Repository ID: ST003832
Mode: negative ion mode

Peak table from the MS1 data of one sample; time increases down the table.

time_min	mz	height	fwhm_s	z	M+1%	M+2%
12.50	607.063	8.1e4	14	-	-	-
12.52	504.945	7.7e4	25	-	-	-
12.53	483.973	4.9e5	16	-	-	-
12.53	482.976	4.4e5	18	-	-	-
12.53	252.468	1.4e5	20	-	-	-
12.55	251.470	1.2e5	20	-	-	-
12.55	154.088	4.2e4	65	-	-	-
12.57	503.945	6.1e4	18	-	-	-
12.57	484.978	5.5e4	15	-	-	-
12.58	191.013	9.2e4	8	-	-	-
12.58	354.062	6.3e4	11	-	-	-
12.58	382.053	4.8e4	14	-	-	-
12.60	305.052	5.5e4	56	-	-	-
12.60	175.086	4.7e4	11	-	-	-
12.62	363.039	1.4e5	16	1	13	-
12.63	381.049	3.9e5	14	-	-	-
12.63	337.042	1.2e5	15	-	-	-
12.63	380.053	1.0e5	15	-	-	-
12.63	344.979	5.7e4	18	-	-	-
12.63	102.028	3.8e4	34	-	-	-
12.65	362.042	3.9e4	15	-	-	-
12.65	360.058	4.0e5	25	1	15	3
12.65	174.017	5.5e4	20	-	-	-
12.67	268.992	1.3e5	15	1	14	-
12.67	495.027	7.8e4	11	1	17	-
12.67	517.009	3.8e4	11	-	-	-
12.68	186.041	2.7e5	28	-	-	-
12.68	197.007	1.3e5	19	-	-	-
12.68	174.964	5.4e4	25	-	-	-
12.68	190.951	4.3e4	17	-	-	-
12.70	304.079	2.4e5	12	1	12	-
12.70	385.063	7.0e4	48	-	-	-
12.70	286.069	5.5e4	11	-	-	-
12.71	175.017	8.1e4	19	-	-	-
12.71	175.033	5.4e4	6	-	-	-
12.71	290.975	5.2e4	14	-	-	-
12.76	319.032	3.0e5	19	-	-	-
12.76	333.047	2.0e5	29	-	-	-
12.76	263.041	8.3e4	14	-	-	-
12.76	175.015	4.9e4	22	-	-	-
